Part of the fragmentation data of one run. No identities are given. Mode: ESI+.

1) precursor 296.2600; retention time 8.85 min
81.070 (4), 84.960 (20), 95.085 (7), 109.101 (3), 121.101 (4), 158.928 (12), 176.939 (14), 186.923 (8), 204.933 (24), 214.918 (11), 222.944 (10), 232.928 (100), 246.944 (4), 250.914 (3), 250.939 (64), 268.925 (9), 279.231 (4), 296.256 (56)

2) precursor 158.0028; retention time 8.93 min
78.997 (10), 88.969 (1), 90.948 (1), 90.977 (3), 97.008 (42), 102.091 (2), 106.992 (45), 120.023 (1), 125.002 (100), 125.961 (1), 126.006 (2), 128.951 (5), 130.008 (2), 135.945 (3), 146.961 (3), 148.018 (3), 153.956 (2), 158.003 (2)

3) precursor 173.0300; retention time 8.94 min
80.993 (1), 97.008 (2), 99.003 (11), 100.112 (1), 104.008 (2), 122.019 (61), 123.023 (1), 132.004 (21), 145.035 (2), 150.014 (100), 151.018 (5), 173.030 (3)

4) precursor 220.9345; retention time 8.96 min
90.977 (58), 91.054 (7), 116.002 (1), 116.997 (1), 119.049 (23), 135.044 (9), 156.975 (6), 163.039 (18), 163.075 (5), 174.985 (100), 175.985 (5), 178.123 (26), 179.990 (5), 198.001 (45), 199.001 (4)

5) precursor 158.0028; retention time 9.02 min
78.997 (9), 90.948 (1), 90.977 (4), 97.008 (43), 102.091 (3), 106.992 (44), 120.023 (2), 125.002 (100), 125.961 (1), 126.006 (2), 128.951 (5), 130.008 (2), 135.945 (3), 146.961 (4), 148.018 (4), 153.956 (2), 158.003 (2)

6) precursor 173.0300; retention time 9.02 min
80.993 (1), 97.008 (3), 99.003 (11), 104.009 (2), 122.019 (63), 123.023 (1), 132.004 (20), 145.035 (2), 150.014 (100), 151.018 (4), 173.030 (3)

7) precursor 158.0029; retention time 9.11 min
78.997 (8), 90.977 (4), 97.008 (40), 102.091 (3), 106.992 (43), 120.024 (2), 125.003 (100), 125.961 (1), 126.006 (2), 128.951 (5), 130.008 (2), 135.945 (2), 146.961 (3), 148.019 (4), 153.956 (2), 158.003 (2)

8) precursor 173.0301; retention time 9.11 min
80.993 (1), 97.008 (2), 99.003 (12), 100.112 (1), 104.009 (2), 122.019 (63), 123.023 (2), 132.004 (21), 145.035 (2), 150.014 (100), 151.018 (4), 173.030 (3)

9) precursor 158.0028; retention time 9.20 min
78.997 (9), 88.969 (1), 90.948 (1), 90.977 (5), 97.008 (42), 102.091 (3), 106.992 (43), 120.024 (2), 125.003 (100), 125.961 (1), 126.006 (2), 128.951 (5), 130.008 (2), 135.945 (3), 146.961 (3), 148.018 (3), 153.956 (2), 158.003 (2)

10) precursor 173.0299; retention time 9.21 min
80.993 (1), 97.008 (3), 99.003 (11), 100.112 (1), 104.009 (2), 122.019 (62), 123.023 (2), 132.004 (20), 133.007 (1), 145.035 (2), 150.014 (100), 151.018 (5), 173.030 (3)

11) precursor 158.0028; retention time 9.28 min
78.997 (10), 90.977 (5), 97.008 (40), 102.091 (4), 106.992 (42), 120.024 (2), 125.003 (100), 125.961 (1), 126.006 (2), 128.951 (5), 130.008 (2), 135.945 (2), 146.961 (3), 148.019 (3), 153.956 (2), 158.003 (2)

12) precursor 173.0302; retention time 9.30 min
80.993 (1), 97.008 (2), 99.003 (11), 100.112 (2), 104.009 (2), 122.019 (64), 123.023 (2), 132.004 (23), 145.035 (2), 150.014 (100), 151.018 (5), 173.030 (3)

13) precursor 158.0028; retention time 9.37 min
78.997 (10), 90.977 (8), 97.008 (42), 102.091 (5), 106.992 (42), 107.950 (1), 117.960 (1), 120.024 (2), 125.003 (100), 125.961 (1), 126.006 (1), 128.951 (5), 130.008 (2), 135.946 (3), 146.961 (3), 148.019 (3), 153.956 (2), 158.003 (2)

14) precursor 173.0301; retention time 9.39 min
80.993 (1), 97.008 (2), 99.003 (12), 100.112 (2), 104.009 (2), 122.019 (60), 123.023 (2), 132.004 (20), 145.035 (2), 150.014 (100), 151.018 (5), 173.030 (3)

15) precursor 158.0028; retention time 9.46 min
78.997 (9), 90.977 (10), 97.008 (41), 102.091 (6), 106.992 (42), 117.959 (1), 120.024 (2), 125.003 (100), 126.006 (2), 128.951 (4), 130.008 (2), 135.945 (2), 146.961 (3), 148.019 (4), 153.956 (2), 158.003 (2)

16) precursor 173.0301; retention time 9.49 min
97.007 (2), 99.003 (12), 100.112 (2), 104.009 (2), 122.019 (65), 123.023 (2), 132.004 (22), 133.007 (1), 145.035 (3), 150.014 (100), 151.018 (4), 173.030 (3)

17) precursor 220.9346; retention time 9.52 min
90.977 (90), 91.054 (10), 119.049 (39), 135.044 (12), 156.975 (6), 163.039 (24), 163.075 (16), 174.985 (100), 175.147 (3), 175.983 (5), 178.123 (36), 179.990 (3), 180.112 (3), 198.001 (42), 199.001 (2)

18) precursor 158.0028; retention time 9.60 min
78.997 (9), 88.969 (1), 90.948 (1), 90.977 (14), 97.008 (41), 102.091 (11), 106.992 (44), 117.960 (3), 120.024 (1), 125.003 (100), 126.006 (1), 128.951 (4), 130.008 (2), 135.945 (2), 146.961 (3), 148.018 (4), 153.956 (1), 158.003 (2)

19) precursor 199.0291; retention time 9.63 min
78.997 (4), 88.968 (3), 90.977 (5), 97.008 (15), 100.076 (4), 106.992 (44), 125.003 (100), 128.951 (17), 135.945 (5), 146.962 (11), 148.018 (3), 153.956 (4), 158.003 (48), 158.154 (7), 158.962 (5), 159.007 (2), 170.178 (3), 176.014 (28)

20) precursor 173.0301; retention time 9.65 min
80.993 (1), 97.008 (2), 99.003 (11), 100.112 (1), 104.008 (3), 122.019 (64), 123.023 (2), 132.004 (20), 145.035 (2), 150.014 (100), 151.018 (4), 173.030 (4)

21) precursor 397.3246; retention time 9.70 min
90.977 (5), 113.960 (3), 160.205 (2), 226.996 (3), 262.315 (2), 269.135 (3), 360.748 (4), 378.936 (3), 379.314 (100), 380.317 (32), 397.324 (29)

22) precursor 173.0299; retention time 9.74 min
80.993 (2), 97.008 (2), 99.003 (12), 100.112 (2), 104.009 (2), 122.019 (63), 123.023 (1), 132.004 (22), 133.007 (1), 145.035 (2), 150.014 (100), 151.018 (5), 173.030 (4)

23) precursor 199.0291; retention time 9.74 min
88.968 (3), 90.977 (8), 97.008 (14), 100.076 (6), 106.992 (51), 117.959 (4), 125.003 (100), 128.951 (17), 135.945 (7), 146.961 (10), 148.018 (4), 153.956 (4), 158.003 (50), 158.154 (12), 158.961 (4), 159.006 (3), 170.178 (4), 176.013 (30)

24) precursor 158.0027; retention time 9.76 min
78.997 (10), 90.977 (28), 97.008 (38), 102.091 (17), 106.992 (43), 117.959 (4), 120.024 (2), 125.003 (100), 125.961 (2), 126.006 (2), 128.951 (4), 130.008 (2), 135.945 (2), 146.961 (3), 148.018 (4)

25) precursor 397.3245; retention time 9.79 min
90.977 (3), 135.913 (2), 379.314 (100), 380.317 (44), 397.324 (31)

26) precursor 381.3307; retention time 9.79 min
75.071 (3), 87.044 (59), 129.048 (22), 138.875 (3), 140.891 (3), 145.043 (23), 184.889 (4), 193.244 (3), 363.321 (5), 381.329 (100)

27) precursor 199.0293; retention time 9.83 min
78.997 (5), 88.968 (3), 90.977 (10), 97.008 (17), 100.076 (8), 106.992 (46), 117.960 (6), 125.003 (100), 128.951 (17), 135.945 (5), 146.961 (11), 148.018 (4), 153.955 (5), 158.003 (46), 158.154 (12), 158.961 (5), 170.178 (5), 176.014 (29)

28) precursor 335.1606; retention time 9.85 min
80.948 (4), 90.977 (19), 127.126 (4), 158.965 (5), 180.170 (3), 213.113 (4), 226.952 (5), 335.161 (100)

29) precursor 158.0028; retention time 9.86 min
76.933 (3), 78.997 (11), 90.977 (48), 97.008 (39), 98.096 (1), 102.091 (27), 106.992 (47), 117.959 (5), 120.024 (1), 125.003 (100), 126.006 (1), 128.951 (4), 130.008 (1), 135.970 (3), 146.961 (3), 148.019 (4), 153.956 (1)

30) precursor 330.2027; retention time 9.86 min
83.061 (6), 90.977 (12), 98.984 (6), 111.038 (3), 124.087 (65), 125.090 (3), 148.087 (13), 153.003 (4), 153.052 (4), 165.113 (55), 166.098 (16), 171.014 (17), 192.128 (3), 200.852 (3), 207.124 (100), 208.128 (16), 220.935 (4), 239.113 (14)

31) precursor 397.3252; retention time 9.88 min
89.882 (2), 95.903 (2), 145.043 (3), 162.944 (2), 357.149 (4), 379.314 (100), 380.317 (44), 397.326 (28)

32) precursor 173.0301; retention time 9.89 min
80.993 (1), 97.007 (2), 99.003 (12), 100.112 (2), 104.008 (2), 122.019 (65), 123.023 (2), 132.004 (21), 145.035 (2), 150.014 (100), 151.018 (4), 173.030 (5)

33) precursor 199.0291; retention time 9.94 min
78.997 (4), 83.086 (5), 90.977 (20), 97.008 (15), 100.076 (13), 106.992 (46), 117.960 (9), 125.003 (100), 128.951 (21), 135.945 (8), 141.139 (5), 146.961 (10), 148.018 (4), 158.003 (52), 158.154 (21), 158.962 (5), 170.178 (6), 176.014 (31)

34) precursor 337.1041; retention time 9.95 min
90.977 (1), 136.836 (1), 184.890 (1), 212.119 (1), 213.115 (1), 280.908 (1), 296.150 (4), 337.104 (100)

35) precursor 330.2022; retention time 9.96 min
83.060 (5), 85.065 (4), 90.977 (6), 95.897 (3), 98.984 (7), 109.101 (3), 124.087 (72), 135.117 (4), 148.087 (14), 157.032 (4), 165.113 (69), 166.097 (28), 166.117 (6), 171.014 (20), 207.124 (100), 208.127 (19), 240.113 (4), 295.225 (16)

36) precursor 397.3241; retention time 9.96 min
101.059 (2), 117.847 (2), 145.043 (4), 198.150 (2), 357.147 (11), 379.267 (4), 379.314 (100), 380.317 (48), 397.324 (29)

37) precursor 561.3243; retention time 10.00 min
90.977 (4), 167.003 (2), 288.921 (3), 457.275 (4), 515.316 (23), 516.326 (8), 540.734 (2), 561.324 (100)

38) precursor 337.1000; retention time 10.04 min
80.948 (6), 131.052 (4), 134.032 (4), 184.889 (20), 205.120 (4), 224.274 (4), 231.982 (5), 243.252 (4), 283.969 (5), 296.149 (37), 326.377 (4), 337.104 (100)

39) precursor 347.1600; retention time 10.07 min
79.949 (3), 80.948 (5), 90.937 (3), 90.977 (24), 95.047 (4), 253.047 (4), 291.354 (4), 347.163 (100)

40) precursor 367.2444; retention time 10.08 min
85.980 (1), 90.976 (2), 104.065 (1), 112.879 (1), 149.993 (2), 162.997 (2), 186.885 (1), 231.905 (1), 238.795 (1), 367.245 (100)

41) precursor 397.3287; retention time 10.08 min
84.964 (1), 89.060 (2), 145.042 (2), 176.879 (2), 219.137 (2), 357.147 (34), 379.314 (100), 380.316 (42), 397.324 (19)

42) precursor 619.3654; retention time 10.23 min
193.963 (2), 515.321 (6), 573.361 (18), 574.365 (7), 619.367 (100)

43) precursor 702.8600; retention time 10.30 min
87.044 (3), 88.921 (1), 90.977 (39), 134.863 (2), 158.964 (52), 182.896 (2), 226.952 (100), 227.956 (4), 240.980 (2), 294.937 (3), 362.927 (22), 430.914 (3), 448.536 (2), 640.264 (2)

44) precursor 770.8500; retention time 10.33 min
90.977 (34), 138.958 (2), 158.964 (45), 226.952 (100), 227.953 (3), 291.196 (2), 362.927 (23), 430.914 (11), 451.717 (2), 493.534 (2), 601.337 (2)

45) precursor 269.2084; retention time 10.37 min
83.086 (1), 85.101 (1), 90.977 (1), 95.086 (1), 115.157 (1), 118.102 (1), 121.101 (1), 135.117 (1), 184.889 (2), 204.762 (1), 228.233 (1), 249.098 (1), 269.208 (100)

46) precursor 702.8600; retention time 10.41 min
90.977 (37), 116.882 (1), 117.852 (1), 139.869 (1), 158.964 (51), 184.074 (2), 198.032 (1), 226.952 (100), 227.955 (3), 294.938 (6), 362.926 (19), 430.911 (3), 472.208 (1), 487.091 (1)

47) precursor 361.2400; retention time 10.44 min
90.977 (45), 105.034 (5), 106.037 (2), 130.067 (1), 158.964 (27), 163.075 (8), 164.079 (7), 184.889 (11), 226.952 (7), 252.875 (3), 361.235 (100)

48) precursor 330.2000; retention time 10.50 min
83.061 (6), 109.101 (2), 113.060 (6), 124.087 (72), 125.071 (6), 125.091 (6), 131.071 (3), 148.087 (13), 155.019 (6), 165.114 (65), 166.098 (21), 166.116 (7), 171.014 (29), 207.124 (100), 208.128 (14), 230.141 (2), 239.113 (10), 307.211 (6)

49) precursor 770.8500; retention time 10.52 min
90.977 (39), 102.961 (1), 120.899 (1), 136.903 (1), 158.964 (46), 196.008 (1), 226.952 (100), 227.955 (5), 284.142 (1), 294.939 (4), 362.926 (24), 363.931 (1), 430.913 (11), 562.442 (1)

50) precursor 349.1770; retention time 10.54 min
89.060 (2), 90.977 (6), 259.030 (2), 290.276 (1), 349.178 (100)

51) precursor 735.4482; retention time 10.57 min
90.977 (7), 116.886 (1), 158.964 (7), 183.063 (1), 226.951 (9), 430.766 (1), 452.344 (2), 478.170 (1), 631.400 (3), 689.447 (14), 690.451 (8), 735.450 (100)

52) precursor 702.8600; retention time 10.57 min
87.044 (2), 90.977 (34), 158.964 (44), 184.074 (1), 226.952 (100), 227.954 (1), 294.938 (4), 362.927 (19), 363.932 (1), 430.913 (3), 673.297 (1)

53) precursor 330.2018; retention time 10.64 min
83.061 (9), 124.087 (70), 125.071 (3), 125.090 (6), 148.087 (13), 153.004 (5), 155.019 (4), 165.114 (63), 166.098 (23), 166.117 (6), 171.014 (32), 207.124 (100), 208.128 (16), 223.118 (3), 230.141 (2), 239.113 (15), 307.211 (5), 330.203 (2)

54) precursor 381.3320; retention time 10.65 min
85.101 (1), 87.044 (11), 89.060 (1), 113.017 (1), 129.048 (17), 131.027 (4), 145.043 (23), 146.044 (1), 147.022 (2), 184.889 (2), 195.122 (1), 336.282 (1), 347.288 (2), 363.320 (7), 364.320 (3), 365.297 (4), 366.302 (1), 381.330 (100)

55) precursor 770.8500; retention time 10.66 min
87.044 (6), 90.977 (35), 158.964 (45), 226.952 (100), 227.955 (4), 294.938 (4), 362.926 (20), 430.914 (11), 431.919 (1)

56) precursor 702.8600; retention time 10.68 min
87.044 (3), 90.977 (39), 158.964 (51), 184.074 (1), 226.952 (100), 227.955 (4), 294.938 (7), 362.927 (21), 363.933 (1), 430.912 (6), 673.286 (1)

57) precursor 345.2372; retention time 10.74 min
90.977 (17), 129.988 (1), 224.844 (1), 236.908 (2), 239.136 (1), 331.216 (2), 345.238 (100)

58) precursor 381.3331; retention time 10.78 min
87.044 (31), 89.060 (2), 90.977 (2), 113.016 (2), 129.048 (16), 131.027 (2), 133.086 (1), 145.043 (23), 158.208 (1), 168.073 (1), 184.889 (2), 258.973 (1), 341.198 (1), 347.289 (2), 363.318 (7), 364.319 (2), 365.297 (2), 381.330 (100)

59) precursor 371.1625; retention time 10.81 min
90.976 (11), 109.101 (2), 184.889 (9), 216.146 (2), 224.896 (2), 260.706 (2), 283.260 (3), 331.205 (3), 337.004 (2), 371.163 (100)

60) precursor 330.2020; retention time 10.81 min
83.061 (15), 124.087 (71), 125.071 (3), 125.090 (3), 148.087 (16), 153.004 (2), 155.019 (4), 165.114 (69), 166.098 (21), 166.118 (3), 171.014 (26), 172.014 (2), 207.124 (100), 208.127 (12), 230.139 (3), 238.174 (2), 239.113 (9), 307.211 (3)

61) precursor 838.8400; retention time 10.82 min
87.044 (7), 90.977 (27), 91.928 (2), 98.992 (1), 158.964 (45), 226.929 (3), 226.952 (100), 227.954 (2), 284.355 (1), 294.937 (6), 324.809 (2), 344.056 (1), 362.927 (23), 430.915 (19), 465.552 (2), 498.905 (2), 690.227 (2), 715.279 (2)

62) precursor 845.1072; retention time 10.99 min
87.044 (100), 237.185 (5), 449.142 (6), 629.936 (6), 845.111 (50)

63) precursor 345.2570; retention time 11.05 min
90.977 (5), 100.076 (12), 123.042 (1), 156.138 (100), 157.142 (14), 159.897 (1), 172.115 (2), 253.223 (1), 305.243 (1)

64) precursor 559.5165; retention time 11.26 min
76.951 (1), 89.060 (1), 90.977 (2), 135.003 (2), 158.964 (1), 162.997 (1), 170.152 (1), 198.994 (1), 226.950 (1), 266.822 (1), 268.983 (1), 283.086 (1), 286.906 (1), 555.671 (1), 559.517 (100)

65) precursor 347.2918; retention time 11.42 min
89.060 (4), 165.918 (3), 246.880 (3), 347.292 (100)

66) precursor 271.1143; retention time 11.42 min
124.087 (6), 135.003 (46), 148.087 (14), 154.102 (2), 162.998 (15), 173.175 (3), 184.889 (3), 186.199 (2), 189.113 (3), 225.110 (3), 230.091 (5), 230.140 (55), 231.124 (30), 254.139 (3), 254.249 (20), 271.115 (100)

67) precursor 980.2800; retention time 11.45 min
91.057 (56), 149.045 (11), 167.056 (37), 221.084 (16), 225.043 (44), 239.095 (56), 281.050 (11), 285.009 (25), 299.061 (100), 300.063 (26), 344.976 (7), 355.071 (38), 356.070 (7), 359.029 (54), 360.030 (18), 415.037 (11), 418.996 (10), 429.090 (23)

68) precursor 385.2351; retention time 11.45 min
78.005 (3), 80.948 (5), 87.977 (5), 90.977 (8), 104.008 (5), 107.967 (35), 110.069 (4), 123.042 (5), 140.843 (4), 147.014 (7), 181.949 (15), 270.986 (5), 385.236 (100)

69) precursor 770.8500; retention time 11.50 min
90.977 (37), 95.030 (1), 96.072 (1), 100.044 (1), 158.964 (56), 169.913 (1), 223.261 (1), 226.952 (100), 227.955 (6), 294.939 (7), 362.927 (25), 430.913 (9), 451.981 (1)

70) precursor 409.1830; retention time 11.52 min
89.042 (5), 116.053 (76), 117.057 (5), 128.143 (3), 130.068 (2), 172.115 (100), 173.119 (13), 204.088 (24), 205.091 (3)

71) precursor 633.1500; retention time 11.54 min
90.977 (12), 158.964 (13), 169.051 (1), 225.286 (1), 226.952 (27), 294.938 (1), 357.066 (1), 358.071 (1), 362.927 (2), 633.150 (100)

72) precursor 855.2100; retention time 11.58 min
90.977 (10), 91.057 (10), 107.967 (4), 158.964 (17), 226.952 (28), 243.941 (8), 285.010 (3), 287.008 (3), 301.059 (4), 355.070 (4), 357.069 (5), 358.071 (4), 359.066 (2), 361.026 (3), 362.928 (4), 379.918 (3), 447.906 (4), 855.207 (100)

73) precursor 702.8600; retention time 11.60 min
87.044 (4), 90.977 (46), 158.964 (59), 159.967 (1), 226.952 (100), 227.955 (5), 294.938 (5), 362.926 (19), 363.930 (2), 430.913 (5)

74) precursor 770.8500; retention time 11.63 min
90.977 (35), 158.964 (47), 210.185 (3), 226.952 (100), 227.955 (3), 294.938 (4), 362.927 (21), 363.932 (1), 430.915 (10)

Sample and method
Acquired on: Q Exactive
Study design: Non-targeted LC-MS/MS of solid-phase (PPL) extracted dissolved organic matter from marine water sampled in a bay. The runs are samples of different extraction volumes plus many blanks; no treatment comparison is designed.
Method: positive mode
Run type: blank
Dataset: Marine DOM Hawaii K-Bay Survey
Keywords: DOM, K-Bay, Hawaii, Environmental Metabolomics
